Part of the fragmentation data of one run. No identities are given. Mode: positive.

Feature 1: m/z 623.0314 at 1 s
331.9449 (85), 393.9638 (165), 413.9711 (99), 415.9641 (98), 455.9822 (149), 475.9918 (171), 477.9852 (294), 540.0043 (779), 558.0154 (247), 623.0320 (999)

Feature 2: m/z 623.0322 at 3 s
393.9638 (140), 413.9717 (108), 415.9663 (96), 455.9821 (143), 475.9891 (162), 477.9858 (277), 540.0043 (791), 541.0084 (87), 558.0149 (241), 623.0317 (999)

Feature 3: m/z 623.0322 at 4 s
331.9428 (84), 393.9629 (154), 413.9709 (103), 415.9673 (116), 455.9816 (180), 475.9886 (180), 477.9845 (311), 540.0037 (757), 558.0146 (236), 623.0311 (999)

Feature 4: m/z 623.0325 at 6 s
331.9435 (89), 393.9637 (161), 413.9710 (91), 415.9657 (108), 455.9836 (137), 475.9903 (166), 477.9856 (297), 540.0040 (866), 558.0142 (253), 623.0316 (999)

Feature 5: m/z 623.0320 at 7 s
393.9647 (143), 413.9706 (110), 415.9657 (103), 455.9831 (154), 475.9906 (159), 477.9858 (292), 540.0048 (776), 541.0082 (91), 558.0153 (249), 623.0317 (999)

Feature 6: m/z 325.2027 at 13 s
154.9411 (115), 182.9411 (128), 183.9427 (114), 190.9671 (183), 200.9542 (227), 218.9660 (999), 219.9676 (239), 220.9617 (144), 240.9354 (175), 276.9584 (117)

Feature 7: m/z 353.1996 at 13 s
182.9412 (367), 184.9397 (103), 190.9695 (232), 200.9538 (317), 201.9539 (84), 202.9512 (92), 208.9349 (82), 218.9660 (999), 219.9664 (229), 220.9651 (229)

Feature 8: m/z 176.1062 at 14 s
71.0128 (87), 75.0083 (98), 84.0459 (81), 84.9944 (687), 112.0833 (63), 114.0624 (190), 117.0260 (182), 128.0796 (221), 174.0906 (999), 176.1063 (728)

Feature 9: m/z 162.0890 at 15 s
84.9943 (51), 86.0258 (16), 101.0287 (18), 102.0600 (195), 103.0077 (57), 116.0780 (210), 117.0828 (23), 130.0598 (18), 160.0746 (76), 162.0886 (999)

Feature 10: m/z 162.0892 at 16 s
70.9761 (18), 71.0227 (23), 84.9939 (38), 102.0604 (130), 103.0080 (68), 114.0627 (47), 116.0779 (242), 117.0815 (29), 160.0753 (53), 162.0894 (999)

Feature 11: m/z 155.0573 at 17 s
68.0115 (22), 95.0280 (197), 109.0459 (999), 110.0532 (653), 111.0599 (66), 137.0450 (112), 155.0573 (476)

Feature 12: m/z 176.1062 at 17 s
84.9947 (926), 114.0615 (268), 117.0257 (271), 118.0363 (227), 128.0791 (333), 133.0249 (205), 146.0346 (206), 161.0231 (291), 174.0912 (939), 176.1061 (999)

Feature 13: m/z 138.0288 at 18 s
65.0021 (54), 77.9986 (99), 79.0058 (55), 92.0166 (401), 93.0238 (147), 94.0327 (511), 96.0129 (80), 110.0297 (146), 136.0128 (40), 138.0288 (999)

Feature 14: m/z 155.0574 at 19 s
68.0122 (33), 95.0283 (215), 109.0458 (999), 110.0532 (590), 111.0604 (50), 137.0448 (115), 155.0574 (429)

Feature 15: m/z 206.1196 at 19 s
87.0110 (179), 88.0188 (291), 89.0254 (157), 105.0400 (163), 115.0112 (181), 122.0308 (168), 145.0582 (302), 147.0394 (217), 160.0884 (132), 206.1194 (999)

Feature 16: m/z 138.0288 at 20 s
77.9987 (100), 79.0060 (88), 92.0168 (369), 93.0242 (154), 94.0325 (471), 95.0366 (40), 96.0121 (68), 110.0296 (155), 136.0137 (37), 138.0289 (999)

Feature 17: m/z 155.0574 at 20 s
68.0126 (54), 95.0280 (155), 109.0460 (999), 110.0533 (525), 111.0596 (68), 137.0446 (94), 155.0575 (453)

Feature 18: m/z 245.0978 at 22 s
137.0451 (257), 138.0531 (62), 150.0528 (177), 151.0598 (92), 183.0555 (78), 184.0635 (187), 185.0685 (75), 186.0792 (999), 230.0735 (228), 245.0972 (397)

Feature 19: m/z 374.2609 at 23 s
58.0275 (542), 119.0579 (93), 131.0573 (93), 133.0731 (78), 165.0699 (90), 171.0954 (75), 179.0850 (110), 229.1077 (68), 372.2597 (74), 374.2602 (999)

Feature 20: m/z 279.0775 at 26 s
92.0168 (261), 108.0140 (562), 122.0425 (85), 124.0590 (999), 125.0620 (75), 155.9870 (536), 186.0123 (374), 204.0245 (567), 213.0957 (233), 279.0780 (137)

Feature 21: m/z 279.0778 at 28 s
92.0165 (344), 95.0276 (68), 108.0142 (575), 122.0432 (113), 124.0586 (999), 155.9871 (478), 186.0122 (330), 204.0246 (545), 213.0954 (226), 279.0766 (150)

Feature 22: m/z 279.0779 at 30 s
92.0168 (269), 108.0139 (653), 122.0431 (167), 124.0590 (999), 155.9875 (513), 163.0529 (108), 186.0119 (221), 204.0243 (392), 213.0951 (189), 279.0792 (131)

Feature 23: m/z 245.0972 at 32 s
137.0439 (244), 150.0547 (206), 151.0637 (75), 155.0593 (58), 184.0626 (191), 185.0681 (94), 186.0790 (999), 197.0723 (68), 230.0722 (272), 245.0961 (260)

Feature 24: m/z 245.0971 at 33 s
137.0447 (215), 138.0512 (111), 140.0450 (92), 150.0534 (239), 155.0590 (145), 184.0635 (149), 186.0790 (999), 209.0729 (85), 230.0753 (146), 245.0970 (456)

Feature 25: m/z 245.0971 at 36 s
137.0447 (211), 150.0530 (227), 151.0632 (129), 155.0550 (136), 168.0432 (83), 184.0616 (399), 185.0692 (114), 186.0783 (999), 230.0729 (295), 245.0951 (489)

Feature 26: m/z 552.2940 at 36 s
178.0649 (26), 208.0781 (226), 209.0816 (22), 236.0753 (999), 237.0790 (138), 552.2943 (49)

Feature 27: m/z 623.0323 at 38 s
393.9633 (164), 413.9700 (102), 415.9655 (100), 455.9827 (144), 475.9889 (185), 477.9850 (312), 540.0043 (812), 541.0063 (103), 558.0153 (291), 623.0314 (999)

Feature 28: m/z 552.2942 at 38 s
178.0676 (29), 208.0786 (202), 209.0772 (32), 236.0756 (999), 237.0784 (150), 552.2917 (54)

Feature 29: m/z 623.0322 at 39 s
393.9643 (174), 413.9709 (133), 415.9660 (124), 455.9824 (166), 475.9900 (161), 477.9851 (307), 540.0045 (895), 541.0058 (108), 558.0156 (309), 623.0322 (999)

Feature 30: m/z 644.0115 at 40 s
325.2014 (250), 326.2039 (105), 327.2181 (999), 328.2240 (213), 339.1864 (146), 341.2001 (142), 343.2122 (74), 355.2013 (92), 543.9441 (81), 644.0083 (411)

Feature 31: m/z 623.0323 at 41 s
393.9647 (181), 413.9707 (123), 415.9661 (115), 455.9823 (159), 475.9898 (165), 477.9850 (331), 540.0033 (826), 541.0083 (105), 558.0144 (306), 623.0313 (999)

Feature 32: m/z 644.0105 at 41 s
190.0278 (63), 325.2020 (383), 326.2042 (122), 327.2180 (999), 328.2203 (207), 339.1827 (278), 340.1891 (96), 341.1990 (326), 357.1910 (69), 644.0132 (415)

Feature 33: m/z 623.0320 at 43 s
331.9434 (109), 393.9631 (198), 413.9709 (136), 415.9649 (116), 455.9827 (161), 475.9904 (192), 477.9857 (357), 540.0040 (831), 558.0156 (280), 623.0311 (999)

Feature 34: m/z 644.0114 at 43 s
325.2037 (512), 326.2112 (117), 327.1753 (94), 327.2201 (999), 328.2239 (295), 339.1865 (175), 341.1999 (297), 343.2128 (76), 602.0167 (75), 644.0115 (497)

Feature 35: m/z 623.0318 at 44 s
393.9625 (158), 413.9696 (104), 415.9663 (101), 455.9827 (150), 475.9903 (181), 477.9856 (292), 540.0041 (792), 541.0063 (104), 558.0154 (257), 623.0317 (999)

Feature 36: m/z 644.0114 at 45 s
325.2028 (455), 326.2126 (261), 327.2168 (999), 328.2242 (225), 329.1736 (63), 339.1831 (247), 340.1860 (57), 341.1967 (218), 434.3949 (63), 644.0091 (422)

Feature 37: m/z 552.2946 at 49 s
178.0645 (46), 208.0789 (176), 209.0811 (43), 236.0755 (999), 237.0786 (160), 370.8760 (20), 552.2906 (45)

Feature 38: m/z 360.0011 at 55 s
131.0592 (653), 135.0885 (680), 147.0922 (927), 157.0756 (999), 169.0785 (939), 171.0895 (697), 185.1114 (642), 187.0925 (560), 357.1931 (746), 358.1996 (922)

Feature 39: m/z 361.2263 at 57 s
81.0341 (43), 117.0412 (38), 121.0370 (50), 131.0587 (41), 135.0532 (43), 145.0747 (55), 159.0941 (60), 171.0958 (50), 359.2142 (134), 361.2265 (999)

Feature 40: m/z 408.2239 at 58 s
91.0209 (32), 119.0575 (47), 133.0740 (35), 354.2323 (100), 390.2124 (999), 391.2160 (175), 392.2111 (288), 393.2173 (53), 405.2751 (32), 408.2188 (54)

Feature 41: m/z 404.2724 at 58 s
95.0531 (47), 119.0562 (61), 135.0548 (37), 169.0757 (47), 235.0503 (57), 248.1911 (39), 354.2373 (75), 359.1744 (43), 390.2120 (408), 404.2744 (999)

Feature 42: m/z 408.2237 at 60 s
107.0555 (61), 119.0547 (72), 131.0589 (47), 145.0768 (37), 354.2318 (123), 355.2400 (40), 390.2118 (999), 391.2152 (219), 392.2110 (375), 393.2102 (73)

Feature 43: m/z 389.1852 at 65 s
179.1226 (76), 206.8690 (103), 327.2174 (126), 343.1846 (81), 355.1733 (88), 371.1732 (196), 373.1924 (137), 387.1673 (205), 387.2095 (118), 389.1866 (999)

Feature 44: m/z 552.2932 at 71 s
176.0443 (20), 178.0645 (20), 192.0804 (19), 208.0782 (68), 222.0574 (21), 236.0758 (570), 237.0797 (61), 534.2807 (43), 535.2849 (26), 552.2950 (999)

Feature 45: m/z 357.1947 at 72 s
131.0592 (85), 133.0781 (62), 137.0316 (65), 183.0918 (62), 208.0766 (62), 225.1269 (68), 355.1772 (389), 355.2176 (279), 355.2636 (65), 357.1950 (999)

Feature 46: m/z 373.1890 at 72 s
100.9399 (106), 120.9500 (104), 143.0592 (101), 161.0676 (100), 185.1139 (83), 353.1614 (90), 355.1790 (335), 371.1718 (460), 371.2084 (190), 373.1927 (999)

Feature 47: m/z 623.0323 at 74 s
331.9450 (103), 393.9644 (197), 413.9701 (115), 415.9665 (115), 455.9833 (156), 475.9894 (186), 477.9858 (332), 540.0033 (831), 558.0153 (298), 623.0323 (999)

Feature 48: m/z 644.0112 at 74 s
325.2033 (520), 326.2072 (175), 327.2170 (999), 328.2242 (410), 329.2279 (103), 339.1823 (372), 341.2008 (143), 345.2272 (94), 602.0237 (117), 644.0111 (923)

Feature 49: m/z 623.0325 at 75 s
393.9644 (176), 413.9710 (123), 415.9671 (126), 455.9840 (163), 475.9905 (212), 477.9854 (351), 540.0042 (888), 541.0078 (99), 558.0155 (274), 623.0320 (999)

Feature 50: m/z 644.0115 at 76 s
325.2045 (685), 326.2092 (144), 327.1828 (68), 327.2184 (999), 328.2222 (126), 339.1830 (140), 340.1855 (72), 341.1974 (197), 343.1837 (68), 644.0150 (412)

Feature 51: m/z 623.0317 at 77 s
393.9640 (185), 413.9700 (113), 415.9670 (111), 455.9836 (153), 475.9905 (184), 477.9845 (311), 540.0040 (814), 541.0060 (107), 558.0158 (269), 623.0318 (999)

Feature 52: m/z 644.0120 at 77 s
325.2011 (408), 326.2124 (99), 327.2190 (999), 328.2198 (187), 329.2239 (82), 339.1832 (341), 341.2031 (233), 342.2025 (105), 343.2116 (76), 644.0143 (428)

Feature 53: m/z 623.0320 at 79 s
393.9632 (179), 413.9703 (117), 415.9657 (121), 455.9830 (157), 475.9901 (174), 477.9851 (297), 540.0042 (775), 541.0051 (101), 558.0166 (255), 623.0322 (999)

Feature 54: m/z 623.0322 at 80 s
393.9645 (169), 413.9709 (116), 415.9666 (116), 455.9824 (175), 475.9903 (186), 477.9858 (310), 540.0043 (805), 541.0087 (95), 558.0160 (265), 623.0323 (999)

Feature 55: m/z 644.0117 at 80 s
325.2030 (519), 326.2106 (133), 327.2197 (999), 328.2231 (135), 339.1854 (298), 340.1873 (92), 341.1599 (87), 341.1993 (162), 355.1715 (52), 644.0139 (425)

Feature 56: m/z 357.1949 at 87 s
144.9652 (79), 159.0952 (70), 161.0736 (72), 165.0004 (63), 180.9700 (65), 243.1234 (72), 339.1810 (64), 355.1785 (512), 355.2153 (361), 357.1946 (999)

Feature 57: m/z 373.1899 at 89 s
107.0555 (89), 147.0545 (91), 159.0916 (109), 172.0880 (72), 173.1091 (78), 189.0708 (71), 233.0997 (76), 329.1400 (72), 371.1727 (338), 373.1907 (999)

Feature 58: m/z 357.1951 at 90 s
119.0563 (139), 135.0535 (73), 143.0601 (65), 183.0986 (85), 197.1154 (78), 294.8844 (80), 338.1740 (69), 339.1761 (73), 355.1844 (450), 357.1938 (999)

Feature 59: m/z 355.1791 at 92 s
105.0366 (160), 161.0682 (109), 186.9068 (102), 312.9010 (110), 337.1692 (380), 338.1778 (133), 339.1837 (216), 353.1589 (156), 353.1980 (309), 355.1779 (999)

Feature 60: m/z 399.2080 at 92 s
115.9302 (22), 197.1108 (19), 205.9553 (15), 339.1827 (248), 340.1846 (44), 341.1996 (34), 357.1936 (29), 358.2033 (26), 383.1683 (17), 399.2078 (999)

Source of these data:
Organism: Lobophytum sp.
Mass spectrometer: maXis
Study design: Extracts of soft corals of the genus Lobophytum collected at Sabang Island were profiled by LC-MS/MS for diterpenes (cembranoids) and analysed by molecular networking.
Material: soft coral extract
Data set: Soft Coral Lobophytum in Sabang Island 2020
Tags: Soft Coral, Diterpene, Cembranoids
